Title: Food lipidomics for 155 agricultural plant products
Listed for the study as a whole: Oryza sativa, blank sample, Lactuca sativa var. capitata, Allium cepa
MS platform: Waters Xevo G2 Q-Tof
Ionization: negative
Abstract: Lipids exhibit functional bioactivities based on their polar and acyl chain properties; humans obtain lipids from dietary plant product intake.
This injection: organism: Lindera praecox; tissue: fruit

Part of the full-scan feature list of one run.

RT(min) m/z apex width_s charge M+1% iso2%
0.05 180.8373 8.2e2 4 - - -
0.09 219.8434 1.1e3 2 - - -
0.14 219.8460 8.7e2 7 - - -
0.23 706.2507 2.0e3 4 1 38 -
0.24 575.1209 1.3e4 7 1 33 -
0.24 861.1668 1.0e4 5 1 41 -
0.24 863.1815 7.9e3 5 - - -
0.24 438.1203 3.9e3 7 1 30 -
0.24 579.1501 3.3e3 7 - - -
0.24 573.1026 3.0e3 5 - - -
0.24 544.1994 2.6e3 9 1 41 -
0.24 574.1095 2.2e3 5 - - -
0.24 717.1406 1.2e3 5 1 52 -
0.24 860.1643 1.1e3 5 - - -
0.24 325.0517 8.7e2 9 - - -
0.27 490.1354 5.1e5 8 1 27 -
0.27 289.0708 2.2e5 7 1 16 -
0.27 374.1084 7.7e4 7 - - -
0.27 443.1345 2.2e4 6 - - -
0.27 287.0551 1.5e4 7 - - -
0.27 166.0496 1.3e4 6 - - -
0.27 474.1406 1.0e4 8 - - -
0.27 447.0936 8.7e3 8 - - -
0.27 433.0768 7.8e3 8 1 21 -
0.27 137.0222 7.2e3 8 1 5 -
0.27 337.0909 7.1e3 9 - - -
0.27 461.1467 4.7e3 9 1 40 -
0.27 142.9971 4.0e3 6 - - -
0.27 351.0722 2.6e3 9 - - -
0.27 463.0922 2.6e3 6 - - -
0.27 778.1967 2.4e3 7 - - -
0.27 323.0760 2.3e3 6 - - -
0.27 335.0732 2.2e3 8 - - -
0.27 243.0637 1.6e3 5 - - -
0.27 407.1135 1.6e3 8 - - -
0.27 161.0434 1.3e3 9 - - -
0.27 436.1033 1.3e3 7 - - -
0.27 148.0392 1.2e3 7 - - -
0.27 162.0194 8.4e2 8 - - -
0.27 161.0230 7.9e2 9 - - -
0.31 191.0550 4.8e4 8 1 11 2
0.31 682.1989 1.9e4 8 1 42 -
0.31 353.0875 7.1e3 9 - - -
0.31 117.0181 3.8e3 6 - - -
0.31 481.1343 1.4e3 9 - - -
0.31 219.1388 1.0e3 8 - - -
0.31 842.2144 8.2e2 8 - - -
0.35 288.1947 3.2e3 8 - - -
0.35 153.0915 3.0e3 7 - - -
0.35 357.1926 1.9e3 7 - - -
0.35 403.1971 1.7e3 7 - - -
0.35 191.0180 1.2e3 9 - - -
0.35 100.9314 1.0e3 10 - - -
0.35 264.1309 9.2e2 7 - - -
0.38 178.8411 3.0e3 9 - - -
0.38 271.0620 2.9e3 8 - - -
0.38 176.8422 1.7e3 11 - - -
0.42 146.9384 7.9e2 2 - - -
0.44 300.1818 7.9e2 7 - - -
0.46 509.2558 9.2e2 7 - - -
0.50 255.0666 1.5e3 9 - - -
0.50 253.1392 8.6e2 3 - - -
0.53 100.9324 1.1e3 3 - - -
0.59 613.2684 1.2e3 7 - - -
0.59 490.1336 8.8e2 1 - - -
0.60 176.8430 1.6e3 9 - - -
0.62 613.2639 1.4e3 4 - - -
0.63 158.9727 9.0e2 2 - - -
0.65 303.1602 1.6e3 8 - - -
0.65 289.0711 7.8e2 3 - - -
0.66 219.8457 8.7e2 1 - - -
0.67 180.8395 1.5e3 10 - - -
0.68 109.0423 7.6e2 10 - - -
0.70 293.1775 1.1e3 3 - - -
0.71 219.8439 1.1e3 2 - - -
0.73 191.0562 9.3e2 3 - - -
0.74 603.2103 9.3e2 2 - - -
0.76 293.1743 7.7e2 5 - - -
0.76 180.8376 7.7e2 2 - - -
0.78 318.1925 7.9e2 2 - - -
0.85 317.1868 3.7e3 9 - - -
0.88 176.8425 1.3e3 10 - - -
0.88 180.8392 1.1e3 9 - - -
0.89 345.1711 1.8e3 6 1 26 -
0.95 100.9330 8.8e2 10 - - -
0.96 176.8440 9.9e2 2 - - -
1.01 317.1857 1.1e3 4 - - -
1.03 257.1543 1.6e3 4 - - -
1.05 317.1864 1.1e3 3 - - -
1.06 219.8445 7.6e2 10 - - -
1.11 219.8425 8.2e2 2 - - -
1.17 285.1495 8.1e3 7 1 27 -
1.18 285.1474 9.0e3 7 1 25 -
1.24 180.8392 8.9e2 10 - - -
1.26 100.9324 8.4e2 4 - - -
1.29 311.1684 1.5e3 5 - - -
1.38 180.8392 8.7e2 12 - - -
1.40 176.8434 1.2e3 7 - - -
1.43 219.8424 1.0e3 2 - - -
1.46 295.2272 9.4e2 1 - - -
